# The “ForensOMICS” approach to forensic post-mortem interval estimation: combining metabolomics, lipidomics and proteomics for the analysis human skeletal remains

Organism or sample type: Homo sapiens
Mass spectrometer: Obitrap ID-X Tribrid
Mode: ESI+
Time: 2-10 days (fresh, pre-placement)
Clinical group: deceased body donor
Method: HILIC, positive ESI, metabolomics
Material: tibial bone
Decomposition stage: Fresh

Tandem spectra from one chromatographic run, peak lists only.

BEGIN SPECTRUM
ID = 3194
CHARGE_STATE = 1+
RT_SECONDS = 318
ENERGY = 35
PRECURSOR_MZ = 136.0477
64.0179 53
65.0506 48
67.9611 53
118.0395 159
119.0346 92
122.8394 52
136.0500 999
END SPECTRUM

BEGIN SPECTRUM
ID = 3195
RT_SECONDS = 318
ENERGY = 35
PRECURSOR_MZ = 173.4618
54.2277 246
56.9222 269
77.1240 231
102.6648 282
165.8834 238
173.4582 999
END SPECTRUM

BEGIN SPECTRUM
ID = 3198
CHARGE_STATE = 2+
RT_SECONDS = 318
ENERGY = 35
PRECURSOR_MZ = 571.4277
133.0852 999
147.3349 174
147.3438 210
147.3534 334
147.3629 268
147.3723 180
173.4586 452
177.1115 474
183.7353 171
212.2686 167
221.1375 380
286.6686 187
768.4661 233
994.2750 194
END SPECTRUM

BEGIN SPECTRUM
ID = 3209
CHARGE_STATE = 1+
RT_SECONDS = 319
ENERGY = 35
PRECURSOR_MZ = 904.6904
104.8756 536
108.9464 637
133.0851 755
240.7600 922
361.0100 896
406.9812 928
525.0306 999
END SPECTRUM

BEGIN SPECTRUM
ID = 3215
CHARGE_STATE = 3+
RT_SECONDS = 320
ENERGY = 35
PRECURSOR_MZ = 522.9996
133.0854 999
167.8751 230
173.4565 610
173.4642 372
177.1113 698
195.5779 254
229.4600 267
248.9531 254
287.5012 254
336.3799 261
387.4403 270
387.8006 316
577.3500 320
1003.8296 348
END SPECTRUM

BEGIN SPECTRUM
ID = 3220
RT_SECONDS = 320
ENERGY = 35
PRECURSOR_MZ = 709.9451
87.0440 212
89.0599 999
131.0704 141
133.0863 951
177.1123 254
185.0499 106
318.2523 113
355.7482 121
412.7625 108
488.3965 109
528.8897 109
555.3679 125
608.3961 157
664.4598 243
END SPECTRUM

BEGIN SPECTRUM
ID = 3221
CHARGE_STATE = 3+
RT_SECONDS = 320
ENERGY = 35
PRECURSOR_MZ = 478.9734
133.0854 629
147.3339 420
147.3432 524
147.3519 565
147.3603 685
147.3689 645
147.3776 614
173.4602 999
192.6621 512
280.0213 437
495.5437 433
917.0544 504
925.6364 429
1357.9536 456
END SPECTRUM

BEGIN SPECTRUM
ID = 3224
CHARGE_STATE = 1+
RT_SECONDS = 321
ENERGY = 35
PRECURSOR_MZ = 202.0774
71.8937 37
83.0783 29
195.7676 35
202.0771 999
END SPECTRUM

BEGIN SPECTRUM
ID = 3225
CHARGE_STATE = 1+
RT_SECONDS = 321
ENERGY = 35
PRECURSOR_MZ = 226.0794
75.9170 430
165.8443 480
178.9820 402
195.9660 414
202.0018 459
221.0259 432
226.0793 999
END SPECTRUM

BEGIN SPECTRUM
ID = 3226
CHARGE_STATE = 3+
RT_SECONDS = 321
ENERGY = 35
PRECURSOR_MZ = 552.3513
173.4585 775
177.1116 796
229.4449 407
283.1745 412
324.9585 400
408.6313 392
428.7782 420
448.2437 392
535.4561 999
822.0390 455
1123.5521 470
1231.0786 419
1314.1013 430
1437.2339 431
END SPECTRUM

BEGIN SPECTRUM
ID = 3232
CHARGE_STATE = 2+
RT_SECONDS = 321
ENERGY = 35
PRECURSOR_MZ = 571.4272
109.0347 57
109.4008 58
121.7574 72
133.0854 320
137.1015 75
138.4506 62
141.8159 70
155.1284 69
173.4601 999
221.1388 105
390.2457 108
448.0883 105
461.8850 94
489.0934 93
END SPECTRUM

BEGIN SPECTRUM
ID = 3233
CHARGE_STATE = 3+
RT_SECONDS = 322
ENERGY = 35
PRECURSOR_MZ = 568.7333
147.3386 515
147.3475 518
147.3558 955
147.3642 626
147.3726 451
173.4613 660
177.1117 407
258.6455 363
261.7018 370
388.4805 383
436.4502 371
551.4509 999
1132.7100 430
1281.6428 458
END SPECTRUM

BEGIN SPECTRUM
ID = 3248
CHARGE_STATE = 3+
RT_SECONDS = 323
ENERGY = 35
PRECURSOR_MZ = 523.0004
133.0854 725
173.4559 999
173.4653 594
177.1117 321
192.3956 161
243.3279 160
353.2157 162
507.5985 182
628.0062 182
646.2073 172
830.2023 187
870.4818 183
1418.4352 190
1450.0376 179
END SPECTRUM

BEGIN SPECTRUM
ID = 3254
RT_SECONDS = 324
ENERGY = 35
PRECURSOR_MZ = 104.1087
58.0649 148
59.0727 33
60.0805 482
104.1066 999
END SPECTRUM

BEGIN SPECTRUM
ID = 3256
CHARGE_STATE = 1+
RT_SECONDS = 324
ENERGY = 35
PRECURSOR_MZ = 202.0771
75.0152 32
92.0435 27
165.8791 32
202.0769 999
END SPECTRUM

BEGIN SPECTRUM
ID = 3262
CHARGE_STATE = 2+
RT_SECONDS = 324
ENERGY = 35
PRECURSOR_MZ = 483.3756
133.0853 999
147.3778 459
173.4551 441
173.4624 906
173.9278 506
177.1118 496
238.3876 480
282.6434 522
283.1750 817
321.7334 532
340.2096 937
385.0368 566
504.1942 510
555.5443 538
END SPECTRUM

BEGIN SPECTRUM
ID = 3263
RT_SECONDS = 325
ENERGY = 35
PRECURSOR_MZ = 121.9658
50.0745 358
94.0647 538
96.0438 322
96.0521 999
104.0573 450
105.0444 370
END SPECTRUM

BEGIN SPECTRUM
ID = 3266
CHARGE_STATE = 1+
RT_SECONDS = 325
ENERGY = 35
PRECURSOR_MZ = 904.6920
98.8898 368
116.0252 372
133.0856 999
195.7772 624
213.7606 659
235.2709 568
723.4588 596
END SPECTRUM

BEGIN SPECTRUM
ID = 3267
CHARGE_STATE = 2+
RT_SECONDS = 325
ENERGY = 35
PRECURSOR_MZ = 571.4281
133.0853 999
133.7592 134
134.0887 171
144.9302 151
144.9565 155
173.4553 242
173.4625 357
177.1115 366
190.5815 167
191.9385 164
221.1374 268
251.8324 196
385.8120 197
680.4172 212
END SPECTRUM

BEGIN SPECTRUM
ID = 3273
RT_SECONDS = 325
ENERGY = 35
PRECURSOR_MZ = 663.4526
138.9320 299
141.8737 229
253.7118 280
327.0765 336
383.1393 344
387.0938 254
439.2021 771
471.2757 227
494.7269 268
495.2658 999
551.3257 724
607.3909 683
663.4561 511
END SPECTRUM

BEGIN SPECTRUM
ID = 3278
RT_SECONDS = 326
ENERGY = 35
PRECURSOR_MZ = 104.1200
58.0648 454
59.0727 75
60.0805 999
END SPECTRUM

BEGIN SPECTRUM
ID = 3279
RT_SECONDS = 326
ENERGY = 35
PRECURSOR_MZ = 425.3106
66.0284 741
66.0688 999
69.0275 860
321.8510 822
421.6850 829
END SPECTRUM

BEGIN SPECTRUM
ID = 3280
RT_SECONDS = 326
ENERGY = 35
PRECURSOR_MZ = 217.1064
56.0417 906
59.0774 804
99.0217 799
101.1319 999
104.0275 929
139.8616 935
205.7979 946
END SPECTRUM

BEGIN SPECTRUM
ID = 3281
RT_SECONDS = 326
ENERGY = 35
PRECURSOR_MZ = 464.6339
71.6002 473
84.1732 474
89.0592 904
90.5078 421
110.5786 454
133.0852 999
147.3449 644
147.3549 779
147.3649 763
147.3752 573
173.4572 961
278.7710 410
END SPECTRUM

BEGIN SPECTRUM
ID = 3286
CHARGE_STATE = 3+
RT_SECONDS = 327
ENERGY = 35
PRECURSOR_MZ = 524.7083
133.0855 692
144.9700 500
151.0541 664
161.2682 512
164.9116 663
173.4577 942
181.9120 645
196.4426 572
290.5285 699
383.7697 636
442.6366 668
507.4254 999
591.3098 617
991.2156 685
END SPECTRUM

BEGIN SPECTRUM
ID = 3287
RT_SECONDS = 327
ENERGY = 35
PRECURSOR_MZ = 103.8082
58.0648 232
59.0727 64
60.0805 999
END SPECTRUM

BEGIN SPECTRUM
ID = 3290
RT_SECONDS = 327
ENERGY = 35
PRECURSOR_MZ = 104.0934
58.0648 284
59.0727 71
60.0805 999
END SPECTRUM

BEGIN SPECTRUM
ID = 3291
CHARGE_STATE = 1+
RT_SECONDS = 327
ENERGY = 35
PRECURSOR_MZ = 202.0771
62.3920 41
83.5234 33
86.9270 33
92.8426 33
96.3087 32
121.2085 32
155.3756 31
173.4540 58
173.4621 193
202.0771 999
END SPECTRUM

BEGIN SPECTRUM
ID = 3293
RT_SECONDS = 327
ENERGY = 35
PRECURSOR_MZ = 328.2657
75.0258 295
93.0362 999
98.9837 648
117.0726 404
171.1053 362
187.1987 276
END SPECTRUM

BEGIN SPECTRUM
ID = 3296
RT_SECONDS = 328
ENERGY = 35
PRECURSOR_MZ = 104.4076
58.0648 271
59.0727 58
60.0805 999
END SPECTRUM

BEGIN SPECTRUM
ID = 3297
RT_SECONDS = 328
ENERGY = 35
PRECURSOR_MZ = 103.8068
58.0648 244
59.0727 43
60.0805 999
END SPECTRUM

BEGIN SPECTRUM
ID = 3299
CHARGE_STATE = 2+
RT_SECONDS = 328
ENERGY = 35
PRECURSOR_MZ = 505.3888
133.0855 577
173.4551 999
173.4649 979
177.1113 274
187.3112 185
221.1373 199
222.9973 187
233.9360 209
283.1747 207
311.3146 188
384.3048 248
865.7621 211
867.0971 210
935.8769 243
END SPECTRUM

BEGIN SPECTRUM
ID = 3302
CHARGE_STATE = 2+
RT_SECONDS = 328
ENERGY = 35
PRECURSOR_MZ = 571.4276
133.0853 386
173.4530 216
173.4626 999
177.1116 162
221.1372 141
307.6701 93
335.8538 93
416.7270 97
428.7635 108
606.2594 103
644.4275 111
696.1776 95
704.7218 100
824.0157 111
END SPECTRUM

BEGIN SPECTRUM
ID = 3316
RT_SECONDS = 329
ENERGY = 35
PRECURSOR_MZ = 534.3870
72.0834 278
87.0436 320
89.0594 999
133.0852 455
221.1371 296
END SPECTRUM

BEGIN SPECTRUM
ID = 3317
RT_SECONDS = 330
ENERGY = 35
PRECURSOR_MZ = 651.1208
85.8675 468
89.0593 999
108.0037 472
133.0850 520
301.1963 509
488.9658 538
499.8052 517
541.3906 612
615.7137 529
END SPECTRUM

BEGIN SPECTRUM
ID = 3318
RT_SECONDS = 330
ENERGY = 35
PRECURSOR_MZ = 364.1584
69.0045 37
71.9416 39
207.9834 40
208.1053 50
346.1486 69
364.1585 999
END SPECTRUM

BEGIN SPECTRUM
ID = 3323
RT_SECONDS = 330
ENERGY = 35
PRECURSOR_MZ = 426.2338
70.0648 999
82.9832 83
101.8932 99
183.1485 273
253.0823 86
268.1277 100
289.3478 92
296.1231 425
332.6927 94
333.3604 92
363.0779 87
363.2014 90
381.2130 382
409.2086 108
END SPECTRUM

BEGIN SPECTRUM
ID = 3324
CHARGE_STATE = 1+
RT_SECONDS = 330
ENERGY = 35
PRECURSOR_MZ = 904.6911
103.9562 431
133.0851 999
135.0776 482
174.8316 601
194.0639 597
297.1946 611
307.2029 839
420.2177 759
524.9460 809
620.9077 721
636.1489 729
857.8101 976
893.0819 920
END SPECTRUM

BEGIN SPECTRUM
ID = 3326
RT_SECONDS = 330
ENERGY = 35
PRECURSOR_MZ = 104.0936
58.0649 265
59.0727 61
60.0805 999
END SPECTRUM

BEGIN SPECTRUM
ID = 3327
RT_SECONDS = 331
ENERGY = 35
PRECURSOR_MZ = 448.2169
72.9530 60
174.9139 53
248.8628 53
263.3188 58
307.2738 62
320.0402 67
322.9201 57
341.2758 64
353.2751 55
440.8584 63
448.2163 999
END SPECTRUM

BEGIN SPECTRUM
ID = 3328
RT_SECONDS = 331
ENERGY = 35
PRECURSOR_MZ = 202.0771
57.9546 39
106.0143 31
202.0771 999
END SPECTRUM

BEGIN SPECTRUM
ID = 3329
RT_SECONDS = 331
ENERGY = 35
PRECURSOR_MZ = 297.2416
70.0648 999
71.9271 417
129.8611 388
145.8980 363
202.0749 436
END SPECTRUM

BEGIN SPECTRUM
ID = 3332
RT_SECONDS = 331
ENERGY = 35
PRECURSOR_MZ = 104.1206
58.0649 277
59.0727 65
60.0805 999
END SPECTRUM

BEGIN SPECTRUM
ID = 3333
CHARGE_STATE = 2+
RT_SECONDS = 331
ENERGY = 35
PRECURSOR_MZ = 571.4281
133.0853 337
173.4591 999
177.1117 165
337.0381 104
340.0506 132
348.6164 87
352.3030 106
354.8398 113
401.5494 86
424.7645 93
532.6718 103
676.0148 97
741.2042 94
935.3722 107
END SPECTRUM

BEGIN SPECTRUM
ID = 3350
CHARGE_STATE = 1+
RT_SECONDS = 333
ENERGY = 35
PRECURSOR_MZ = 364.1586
178.0511 40
269.0556 39
346.1475 64
364.1586 999
END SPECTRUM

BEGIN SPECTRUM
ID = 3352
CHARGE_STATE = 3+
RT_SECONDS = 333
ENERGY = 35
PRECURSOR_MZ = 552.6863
173.4590 719
177.1110 415
221.1376 522
271.0856 323
535.4544 999
695.4863 362
832.2764 400
855.0982 344
929.3900 430
1060.1550 366
1100.0627 383
1264.8961 356
1380.8788 434
1587.7178 410
END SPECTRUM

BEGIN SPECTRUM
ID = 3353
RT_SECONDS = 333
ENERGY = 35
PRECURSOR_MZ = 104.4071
58.0649 262
59.0727 53
60.0805 999
END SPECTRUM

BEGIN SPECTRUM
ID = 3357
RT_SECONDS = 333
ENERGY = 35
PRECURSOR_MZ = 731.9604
87.0443 186
89.0599 999
98.0072 205
106.9687 176
114.0562 171
133.0865 639
149.0785 173
177.1121 187
278.1332 171
308.8171 195
404.2307 183
444.0465 199
547.4725 172
578.5039 230
END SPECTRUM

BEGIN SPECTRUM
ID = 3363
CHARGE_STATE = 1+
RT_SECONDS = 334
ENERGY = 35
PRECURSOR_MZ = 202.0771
59.9274 28
61.9936 35
81.9273 29
95.0432 28
124.0928 28
150.8533 33
202.0772 999
END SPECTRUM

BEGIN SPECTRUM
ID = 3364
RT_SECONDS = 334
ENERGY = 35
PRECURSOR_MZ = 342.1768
70.0648 999
139.0500 113
248.1240 108
254.1127 426
END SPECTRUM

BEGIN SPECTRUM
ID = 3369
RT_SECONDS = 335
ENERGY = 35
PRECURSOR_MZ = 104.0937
58.0649 278
59.0727 51
60.0805 999
END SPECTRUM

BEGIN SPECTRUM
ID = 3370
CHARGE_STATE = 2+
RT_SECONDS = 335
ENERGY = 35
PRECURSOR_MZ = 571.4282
126.1879 65
133.0854 455
134.0887 99
173.4603 999
177.1114 252
194.2559 71
199.1250 104
312.9171 84
355.8510 89
428.7615 175
533.9869 96
724.4371 127
806.5649 97
985.9983 92
END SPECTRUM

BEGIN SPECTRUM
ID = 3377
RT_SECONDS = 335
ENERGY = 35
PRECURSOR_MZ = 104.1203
58.0649 221
59.0727 56
60.0805 999
END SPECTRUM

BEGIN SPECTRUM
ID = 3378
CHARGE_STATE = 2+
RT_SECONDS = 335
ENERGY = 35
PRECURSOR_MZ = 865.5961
147.3426 897
147.3508 630
147.3607 779
147.3696 561
173.4597 999
188.7032 482
197.6410 475
209.4222 504
253.6686 509
313.7661 536
390.6732 487
594.9789 555
1361.1227 591
1616.1719 633
END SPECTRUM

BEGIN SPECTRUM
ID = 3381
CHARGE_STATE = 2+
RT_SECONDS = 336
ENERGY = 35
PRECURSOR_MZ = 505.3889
133.0853 999
173.4549 582
173.4642 720
177.1116 412
197.4083 144
221.1376 355
341.3403 165
362.2207 237
362.7245 147
381.8918 155
406.5776 144
496.8727 144
547.3332 159
571.8438 137
END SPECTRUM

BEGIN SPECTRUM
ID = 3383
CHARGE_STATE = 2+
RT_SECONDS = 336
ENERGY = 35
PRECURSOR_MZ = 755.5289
133.0853 292
137.6239 80
143.8538 78
146.2366 82
147.9944 82
158.7760 76
173.4575 999
177.1114 112
199.1250 98
236.9455 84
243.0914 79
317.2758 98
348.8470 93
935.6887 104
END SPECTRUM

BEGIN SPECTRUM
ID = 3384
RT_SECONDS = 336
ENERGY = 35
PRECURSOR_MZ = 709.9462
87.0441 155
89.0599 999
133.0863 479
141.1855 143
163.0378 148
177.1122 164
194.8074 139
206.0469 123
424.4909 126
496.2713 210
574.3628 134
608.3974 139
END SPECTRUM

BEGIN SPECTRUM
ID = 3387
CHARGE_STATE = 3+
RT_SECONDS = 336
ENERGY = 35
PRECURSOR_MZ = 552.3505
150.8973 179
173.4557 999
173.4655 559
177.1112 517
184.8232 191
199.1237 251
212.7000 192
243.3959 200
243.4140 217
535.4541 759
731.0287 228
871.0024 215
1155.4917 201
1280.2341 228
END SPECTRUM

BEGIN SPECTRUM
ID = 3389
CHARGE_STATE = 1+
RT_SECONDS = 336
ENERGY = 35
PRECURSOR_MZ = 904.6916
93.9122 218
104.0191 245
110.0736 342
133.0854 999
137.0017 343
142.1698 341
145.9867 403
330.7265 537
663.6472 538
731.4105 481
END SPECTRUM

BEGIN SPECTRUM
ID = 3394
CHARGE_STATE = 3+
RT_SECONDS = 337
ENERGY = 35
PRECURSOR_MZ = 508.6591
133.0853 806
173.4554 999
173.4650 807
177.1114 498
221.1371 551
233.3396 218
370.9085 224
372.5518 202
491.4300 879
590.2529 243
948.4955 237
1187.1161 244
1459.4641 258
1514.1401 273
END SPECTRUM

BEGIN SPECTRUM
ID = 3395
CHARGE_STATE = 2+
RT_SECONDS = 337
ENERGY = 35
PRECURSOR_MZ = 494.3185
133.0853 149
173.4565 201
291.8038 189
308.8071 277
318.7915 648
325.8085 106
336.8016 425
363.7891 463
381.8002 278
397.7948 154
408.7863 346
426.7960 346
471.7946 999
489.8058 762
END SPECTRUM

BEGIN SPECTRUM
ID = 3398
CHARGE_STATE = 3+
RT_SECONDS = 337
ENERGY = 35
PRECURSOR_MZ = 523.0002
133.0853 350
173.4607 999
177.1114 94
237.2098 84
285.6247 87
337.0024 86
345.9883 88
360.1328 86
416.6357 84
426.8410 92
462.1189 89
745.7330 91
957.2404 89
1424.8351 102
END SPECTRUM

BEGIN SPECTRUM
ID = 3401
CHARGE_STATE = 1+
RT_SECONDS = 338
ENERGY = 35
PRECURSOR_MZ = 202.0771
56.0881 27
76.9924 31
128.0554 29
202.0770 999
END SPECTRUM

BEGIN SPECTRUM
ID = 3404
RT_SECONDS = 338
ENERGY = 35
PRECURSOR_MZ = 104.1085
58.0648 188
59.0727 35
60.0805 520
104.1065 999
END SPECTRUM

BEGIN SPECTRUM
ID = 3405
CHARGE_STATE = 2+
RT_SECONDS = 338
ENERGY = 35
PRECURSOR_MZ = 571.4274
133.0853 957
173.4545 682
173.4640 999
177.1116 473
221.1373 237
221.6397 180
236.1646 171
283.0204 181
308.7186 163
321.6807 159
341.3425 197
588.9755 213
725.8915 184
813.4081 188
END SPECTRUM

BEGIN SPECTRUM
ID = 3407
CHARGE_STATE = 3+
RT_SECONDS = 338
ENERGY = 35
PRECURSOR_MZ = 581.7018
167.9061 104
173.4570 999
173.4660 167
177.1115 252
221.1374 252
237.8311 105
259.1549 104
282.2777 169
309.6823 101
361.3676 123
507.4184 134
1103.1484 129
1663.7358 143
END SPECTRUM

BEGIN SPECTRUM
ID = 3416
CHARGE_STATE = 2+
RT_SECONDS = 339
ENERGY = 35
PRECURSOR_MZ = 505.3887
133.0853 752
173.4563 999
173.4657 364
177.1116 492
221.1369 142
341.3394 131
362.2223 220
362.7228 162
380.2979 136
459.2801 141
496.8780 129
524.7699 126
591.3570 164
847.6046 122
END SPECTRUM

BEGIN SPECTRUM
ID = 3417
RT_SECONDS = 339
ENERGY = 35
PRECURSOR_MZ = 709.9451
87.0444 246
89.0599 999
110.0606 204
133.0863 767
204.2254 197
221.1391 233
395.2243 199
496.2699 340
608.3996 251
637.9672 206
END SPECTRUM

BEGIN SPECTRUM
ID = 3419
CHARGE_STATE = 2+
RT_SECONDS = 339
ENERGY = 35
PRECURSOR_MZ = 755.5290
133.0853 372
157.1976 97
172.9555 125
173.4562 999
173.4655 352
191.5504 123
206.1168 123
260.2850 127
309.0889 132
353.3364 122
579.9670 135
589.5380 141
782.8744 143
1259.3538 160
END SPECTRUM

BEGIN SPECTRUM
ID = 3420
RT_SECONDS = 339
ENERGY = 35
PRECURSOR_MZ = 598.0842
87.0437 333
89.0594 999
133.0857 411
154.1257 290
256.9605 322
433.9426 268
453.5265 260
479.3879 301
END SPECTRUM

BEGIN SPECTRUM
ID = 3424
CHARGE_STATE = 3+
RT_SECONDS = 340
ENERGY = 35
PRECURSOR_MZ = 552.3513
173.4608 999
177.1114 176
221.1379 120
283.1739 90
354.9245 80
362.1448 84
472.9002 80
535.4556 310
565.5937 87
783.7975 80
1022.3521 85
1220.2391 102
1248.8969 89
1537.1062 90
END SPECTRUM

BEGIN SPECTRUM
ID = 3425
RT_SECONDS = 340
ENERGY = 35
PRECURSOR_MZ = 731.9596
87.0442 358
89.0599 999
133.0863 672
177.1126 254
199.1257 160
311.3547 226
437.0061 203
562.3602 157
END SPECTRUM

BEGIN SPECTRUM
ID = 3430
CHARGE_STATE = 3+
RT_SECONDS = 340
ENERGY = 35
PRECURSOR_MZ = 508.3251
133.0854 428
133.1100 110
139.8464 80
144.0177 87
159.1608 108
162.5021 97
169.3243 116
173.4577 999
197.6704 125
221.1378 226
272.7781 112
341.8507 116
491.4294 609
END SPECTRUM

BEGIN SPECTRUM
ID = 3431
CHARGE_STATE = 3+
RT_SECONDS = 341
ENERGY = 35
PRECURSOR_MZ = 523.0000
133.0853 999
147.3470 301
147.3551 576
147.3647 457
147.3736 281
173.4592 482
177.1116 550
221.1378 489
243.1508 247
401.6261 305
527.3639 259
1002.9660 251
1313.9723 283
1329.4246 255
END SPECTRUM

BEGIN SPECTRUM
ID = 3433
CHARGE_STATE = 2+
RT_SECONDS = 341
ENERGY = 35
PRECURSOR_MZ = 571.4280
133.0854 999
134.0884 170
161.3940 153
173.4617 414
175.0968 197
177.1116 509
258.9881 185
283.1743 207
321.0985 186
449.1510 164
818.5279 190
929.7694 207
1128.0753 185
1129.8217 200
END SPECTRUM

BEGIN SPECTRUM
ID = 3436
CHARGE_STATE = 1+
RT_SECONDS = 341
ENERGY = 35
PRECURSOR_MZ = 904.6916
95.8720 434
111.9869 380
115.0890 392
133.0855 999
149.0534 563
353.7970 665
390.8596 700
488.2006 656
528.0824 639
601.0865 696
670.3578 806
END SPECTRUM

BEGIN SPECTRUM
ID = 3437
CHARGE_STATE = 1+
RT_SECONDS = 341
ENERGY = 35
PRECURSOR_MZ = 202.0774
54.0851 30
58.0674 31
176.1333 37
202.0771 999
END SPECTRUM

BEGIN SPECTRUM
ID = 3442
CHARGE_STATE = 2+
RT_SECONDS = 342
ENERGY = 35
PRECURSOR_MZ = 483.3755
133.0853 999
147.3361 485
147.3543 716
147.3639 575
147.3724 553
173.4561 474
173.4635 479
177.1113 399
192.7199 380
284.4613 369
284.7030 370
296.1248 357
571.4776 364
617.5466 386
END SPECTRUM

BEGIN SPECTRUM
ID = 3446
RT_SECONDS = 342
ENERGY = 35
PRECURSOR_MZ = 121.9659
80.0491 610
93.0570 758
94.0644 999
END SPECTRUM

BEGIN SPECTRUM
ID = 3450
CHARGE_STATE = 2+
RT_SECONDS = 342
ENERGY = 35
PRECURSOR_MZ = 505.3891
133.0855 756
173.4572 999
173.4663 182
177.1117 242
199.1241 148
221.1376 196
309.2535 121
362.2221 197
368.5312 124
409.8669 119
547.3317 146
920.8962 119
992.5576 128
997.8807 134
END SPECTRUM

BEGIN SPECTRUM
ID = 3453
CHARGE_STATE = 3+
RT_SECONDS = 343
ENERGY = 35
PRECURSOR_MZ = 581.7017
147.3382 665
147.3461 716
147.3544 887
147.3625 702
147.3715 813
173.4616 999
177.1113 647
280.1281 672
537.5339 918
578.2671 559
891.3975 580
1009.1199 586
1076.0198 591
1185.8728 606
END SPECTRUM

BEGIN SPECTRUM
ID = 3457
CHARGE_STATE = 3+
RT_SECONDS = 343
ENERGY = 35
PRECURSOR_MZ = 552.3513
156.2207 173
173.4545 286
173.4633 308
177.1116 383
221.1372 180
272.6089 174
283.1748 185
336.3166 162
535.4562 999
562.3483 197
870.6899 180
1224.7234 184
1248.8424 182
1527.6437 214
END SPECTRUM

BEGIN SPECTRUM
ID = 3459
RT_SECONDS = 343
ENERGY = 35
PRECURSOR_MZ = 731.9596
87.0440 235
87.0604 146
89.0599 999
133.0863 874
179.9293 149
416.8407 173
436.7866 174
728.1243 227
END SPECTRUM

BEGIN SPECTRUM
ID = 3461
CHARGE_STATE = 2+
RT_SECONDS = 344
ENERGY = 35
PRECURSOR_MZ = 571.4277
133.0854 661
173.4542 473
173.4637 999
177.1116 284
178.1154 115
183.3675 100
195.2775 107
239.0891 113
240.4251 115
278.6919 104
311.7495 105
455.4031 142
563.9174 119
636.3864 137
END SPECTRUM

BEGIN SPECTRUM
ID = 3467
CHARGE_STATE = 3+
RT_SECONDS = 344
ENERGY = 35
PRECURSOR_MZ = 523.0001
133.0853 651
168.6247 162
173.4545 757
173.4645 999
173.6105 141
177.1118 350
199.4281 166
211.4475 166
221.1378 341
280.6900 166
399.8954 173
422.4491 186
729.4041 199
768.9224 193
END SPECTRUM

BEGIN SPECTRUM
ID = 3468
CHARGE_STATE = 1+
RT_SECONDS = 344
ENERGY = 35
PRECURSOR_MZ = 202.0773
102.0908 46
103.0460 32
159.1945 31
202.0770 999
END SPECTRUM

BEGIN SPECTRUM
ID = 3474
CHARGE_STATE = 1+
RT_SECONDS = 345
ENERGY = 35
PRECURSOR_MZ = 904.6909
97.0509 502
97.0628 479
114.9600 524
133.0858 916
145.8745 630
165.8739 659
207.7916 687
238.2913 999
285.1540 913
288.9889 854
296.7214 936
327.8959 886
481.6815 818
525.5025 884
END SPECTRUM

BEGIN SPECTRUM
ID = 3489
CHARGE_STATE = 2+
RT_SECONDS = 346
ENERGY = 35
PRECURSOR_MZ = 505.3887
119.1529 108
131.0699 104
133.0854 674
162.8459 131
173.4540 295
173.4632 999
177.1117 457
221.1369 180
322.9919 178
345.9072 141
347.4213 130
362.2226 233
547.3318 222
679.4067 180
END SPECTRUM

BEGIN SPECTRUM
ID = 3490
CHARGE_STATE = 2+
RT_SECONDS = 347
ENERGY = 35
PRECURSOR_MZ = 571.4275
114.7612 86
133.0853 830
134.0882 85
136.6586 97
139.1917 87
155.6110 83
173.4611 999
177.1112 313
196.0206 132
203.6948 89
221.1381 146
224.3241 92
304.0554 99
398.4453 110
END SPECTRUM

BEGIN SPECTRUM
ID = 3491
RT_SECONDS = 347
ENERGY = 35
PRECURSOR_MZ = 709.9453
87.0442 273
89.0599 999
91.9384 110
133.0863 722
167.9237 124
177.1131 328
188.1165 118
281.8262 120
308.6839 107
440.2083 156
496.2698 143
664.4555 156
END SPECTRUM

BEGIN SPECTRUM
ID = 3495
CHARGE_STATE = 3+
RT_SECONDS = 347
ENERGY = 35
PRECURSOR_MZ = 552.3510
147.7278 71
173.4584 999
176.7976 84
177.1114 165
198.4163 100
221.1381 118
252.0651 105
464.6368 111
535.4543 325
774.5377 94
774.6311 122
906.4912 111
1029.7661 113
END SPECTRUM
